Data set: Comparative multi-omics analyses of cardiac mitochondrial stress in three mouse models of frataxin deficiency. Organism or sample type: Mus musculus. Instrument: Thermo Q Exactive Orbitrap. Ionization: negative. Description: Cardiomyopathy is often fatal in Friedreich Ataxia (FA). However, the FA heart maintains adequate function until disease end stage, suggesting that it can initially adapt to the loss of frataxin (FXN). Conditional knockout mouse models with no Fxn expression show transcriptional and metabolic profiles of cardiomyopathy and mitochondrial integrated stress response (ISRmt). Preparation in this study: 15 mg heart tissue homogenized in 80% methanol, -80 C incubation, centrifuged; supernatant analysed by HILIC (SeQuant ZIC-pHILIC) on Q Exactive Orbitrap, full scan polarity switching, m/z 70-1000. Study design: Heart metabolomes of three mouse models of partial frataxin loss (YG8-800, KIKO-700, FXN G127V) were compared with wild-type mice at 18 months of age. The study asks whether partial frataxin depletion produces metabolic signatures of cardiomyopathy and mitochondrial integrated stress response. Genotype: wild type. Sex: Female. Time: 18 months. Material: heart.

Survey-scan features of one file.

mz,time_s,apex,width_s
154.965,931,6.9e4,19
323.146,931,4.1e4,18
150.001,931,3.4e4,22
177.048,931,2.6e4,17
135.056,931,2.4e4,175
114.990,931,2.0e4,121
130.042,933,5.3e4,21
197.082,933,2.0e4,48
116.983,934,5.1e4,27
121.041,934,2.9e4,30
181.947,934,1.8e4,23
194.988,934,1.7e4,67
195.041,937,2.0e4,206
394.906,937,1.7e4,19
246.960,937,1.7e4,16
112.981,938,2.4e4,131
112.982,938,2.1e4,19
410.880,938,1.7e4,19
135.031,939,6.0e4,35
192.958,939,1.8e4,36
177.048,941,2.5e4,22
231.087,941,2.1e4,114
165.055,942,3.0e4,207
239.140,942,2.1e4,126
112.989,943,6.2e4,12
237.124,943,3.3e4,249
385.016,943,2.1e4,22
155.010,943,2.0e4,144
154.928,944,4.9e4,52
203.057,944,4.0e4,28
336.887,944,2.3e4,45
168.005,944,2.0e4,72
137.986,944,1.8e4,19
137.072,944,1.7e4,71
128.072,944,1.6e4,15
154.062,946,3.0e4,241
347.060,946,2.4e4,28
117.023,946,1.6e4,8
156.925,946,1.6e4,18
234.158,947,2.2e4,80
169.098,947,1.8e4,84
199.061,947,1.8e4,126
265.057,948,8.3e4,23
227.101,950,7.5e4,26
213.085,950,2.7e4,23
303.087,950,2.5e4,22
313.186,950,2.2e4,13
238.870,950,2.2e4,28
145.104,950,1.7e4,10
156.895,950,1.6e4,13
160.893,950,1.6e4,8
112.989,951,4.6e4,12
240.871,951,3.0e4,32
146.095,951,2.7e4,22
121.041,951,2.5e4,6
144.038,951,2.3e4,176
115.921,951,2.0e4,21
601.008,951,1.6e4,10
156.005,952,5.6e4,71
114.030,952,3.2e4,40
131.091,952,3.1e4,258
162.893,952,2.1e4,26
140.072,952,1.9e4,41
579.026,953,7.2e4,15
289.010,953,3.7e4,17
206.003,953,1.8e4,43
112.990,955,2.3e4,8
121.041,957,3.3e4,6
119.025,959,2.7e4,6
237.871,959,2.1e4,24
141.092,959,1.8e4,35
143.054,960,1.8e4,27
130.042,961,5.2e4,21
231.006,961,2.3e4,180
282.957,961,1.7e4,8
327.114,961,1.7e4,44
117.023,961,1.6e4,12
205.025,962,2.0e4,139
211.134,964,2.5e4,255
299.005,964,2.0e4,23
258.992,964,1.9e4,21
183.041,964,1.6e4,30
160.069,965,2.0e4,54
125.900,965,1.7e4,21
117.023,968,1.7e4,10
121.041,970,2.8e4,19
277.011,971,1.9e4,41
180.041,971,1.7e4,46
205.071,971,1.6e4,32
150.001,973,3.4e4,100
140.071,973,1.7e4,53
137.986,973,1.7e4,12
121.004,973,1.7e4,32
135.031,974,5.1e4,19
194.046,974,3.1e4,282
105.038,974,3.1e4,153
152.071,974,2.1e4,176
206.046,974,2.0e4,91
120.045,974,2.0e4,97
171.041,974,1.8e4,41
331.093,974,1.7e4,18
156.077,975,2.2e4,23
137.043,975,2.1e4,241
375.066,975,1.9e4,25
276.109,975,1.8e4,21
117.023,975,1.6e4,9
131.082,977,1.6e5,26
126.031,977,1.5e5,77
209.081,977,4.5e4,26
177.048,977,2.5e4,23
202.026,977,2.2e4,70
119.947,977,2.0e4,50
130.042,978,4.8e4,13
174.102,978,3.8e4,21
337.110,978,2.9e4,27
369.198,978,2.7e4,19
112.989,978,2.4e4,19
241.092,979,4.6e4,26
391.039,979,2.3e4,18
193.062,979,1.7e4,60
255.107,980,1.3e5,26
271.081,980,8.1e4,24
293.063,980,6.1e4,27
231.063,980,4.1e4,24
115.023,980,2.8e4,261
347.216,980,2.2e4,17
132.057,980,1.7e4,18
210.077,980,1.6e4,15
163.040,982,6.8e4,414
164.028,982,5.5e4,234
98.967,982,4.7e4,171
119.039,982,1.7e4,5
172.958,984,2.1e4,91
160.061,986,2.3e4,119
170.082,986,2.1e4,176
157.025,986,1.7e4,79
177.048,987,2.8e4,12
114.030,988,2.7e4,10
112.982,988,2.3e4,39
261.017,988,1.6e4,23
149.024,990,7.9e4,298
150.056,990,7.5e4,411
130.042,990,5.3e4,6
121.040,990,3.1e4,17
119.025,990,2.8e4,22
187.010,991,4.2e4,177
167.071,991,1.9e4,127
240.970,991,1.7e4,14
171.041,991,1.6e4,16
239.059,991,1.6e4,19
109.029,992,1.1e5,311
160.040,992,3.9e4,293
160.935,992,1.9e4,23
391.532,996,3.4e4,20
173.057,996,1.7e4,14
196.903,997,4.4e4,68
177.047,997,2.5e4,13
112.990,997,2.2e4,7
163.061,997,2.0e4,25
94.030,999,9.6e4,385
130.042,999,5.0e4,9
135.031,999,4.8e4,14
89.021,999,3.2e4,31
192.911,1000,5.4e4,68
120.035,1000,4.0e4,190
118.030,1000,2.7e4,249
272.883,1001,7.7e4,53
114.030,1001,3.0e4,8
196.984,1001,2.0e4,30
283.028,1001,1.9e4,57
112.988,1003,5.7e4,9
100.961,1003,2.3e4,49
273.883,1003,2.2e4,34
130.042,1004,4.3e4,7
250.947,1004,3.0e4,74
394.906,1004,2.1e4,68
217.854,1005,2.2e4,33
312.903,1005,1.6e4,27
328.925,1006,4.1e4,87
195.077,1006,1.6e4,40
127.040,1009,1.0e5,416
137.892,1009,6.3e4,72
192.958,1009,1.9e4,105
216.853,1010,8.4e4,43
391.021,1010,7.3e4,401
130.042,1010,4.4e4,8
135.031,1012,4.5e4,39
121.041,1012,3.0e4,25
294.831,1012,2.1e4,26
160.069,1012,1.7e4,55
114.030,1013,2.8e4,16
249.019,1014,3.5e4,108
161.913,1014,2.3e4,61
210.077,1014,1.6e4,26
153.038,1014,1.6e4,17
239.059,1016,1.6e4,39
117.023,1016,1.6e4,25
160.935,1016,1.6e4,36
256.991,1017,6.4e4,99
197.082,1017,1.8e4,61
130.061,1019,3.5e4,143
118.927,1021,5.5e4,75
123.045,1021,4.0e4,289
121.040,1021,2.7e4,9
177.048,1021,2.6e4,44
244.985,1021,2.2e4,68
175.040,1021,1.9e4,122
119.025,1022,2.5e4,35
312.903,1022,1.9e4,9
157.025,1022,1.6e4,40
102.957,1022,1.6e4,9
234.098,1022,1.6e4,7
111.028,1023,3.3e4,186
180.017,1025,3.4e4,172
121.041,1025,3.1e4,27
214.981,1026,4.0e4,99
114.030,1026,2.9e4,21
298.931,1026,2.2e4,57
114.934,1027,9.5e4,72
158.939,1027,1.9e4,68
176.936,1027,1.9e4,8
180.041,1027,1.6e4,35
195.906,1029,1.5e5,78
130.042,1029,4.8e4,21
206.010,1029,2.6e4,14
143.054,1029,1.8e4,22
154.062,1029,1.7e4,36
135.895,1030,1.8e5,72
112.988,1030,5.2e4,5
106.023,1030,2.2e4,180
132.900,1031,8.8e4,72
84.991,1031,3.0e4,254
138.890,1031,1.8e4,56
175.025,1031,1.7e4,74
193.050,1033,1.9e4,121
166.994,1034,1.7e4,57
181.947,1034,1.7e4,9
164.998,1035,1.4e5,158
119.025,1035,2.7e4,18
100.012,1035,2.3e4,217
194.988,1035,1.9e4,38
118.933,1035,1.7e4,55
125.024,1036,1.2e5,417
222.028,1036,5.1e4,159
183.066,1036,2.6e4,248
119.947,1036,2.1e4,26
187.061,1036,1.9e4,97
157.033,1036,1.8e4,22
234.158,1036,1.6e4,34
292.958,1038,4.5e4,86
114.030,1038,3.0e4,8
153.067,1038,2.9e4,292
102.957,1038,1.7e4,21
140.072,1038,1.6e4,31
164.035,1039,1.0e5,421
263.035,1039,9.4e4,181
161.024,1039,4.8e4,293
82.972,1040,4.4e4,351
89.027,1040,2.7e4,27
177.048,1040,2.6e4,27
112.990,1040,2.4e4,48
177.034,1040,2.2e4,27
117.023,1040,1.7e4,16
92.034,1042,2.6e4,258
110.044,1042,2.5e4,241
219.007,1042,1.8e4,52
143.991,1043,3.5e4,44
144.992,1043,3.2e4,249
167.071,1043,2.1e4,43
112.982,1043,2.0e4,17
263.012,1043,1.8e4,34
268.942,1043,1.6e4,17
137.003,1044,1.2e5,167
260.975,1044,5.0e4,65
166.062,1044,1.9e4,72
202.987,1046,9.8e4,251
142.020,1046,8.8e4,78
135.031,1046,4.7e4,13
130.042,1046,4.5e4,7
177.032,1046,3.5e4,295
261.017,1046,2.9e4,52
364.960,1046,2.1e4,20
183.077,1046,1.7e4,51
141.092,1046,1.7e4,38
137.072,1046,1.6e4,44
116.972,1047,9.8e4,53
299.006,1047,3.7e4,59
282.957,1047,3.1e4,48
196.025,1047,1.6e4,10
187.015,1047,1.6e4,42
305.023,1048,3.0e4,34
114.030,1048,2.6e4,7
246.960,1048,1.9e4,51
213.026,1048,1.8e4,74
99.006,1049,1.1e5,149
291.027,1049,6.0e4,290
246.981,1049,2.6e4,31
209.004,1049,2.4e4,42
277.011,1049,2.1e4,56
160.061,1049,1.8e4,12
191.046,1049,1.8e4,70
143.021,1049,1.6e4,42
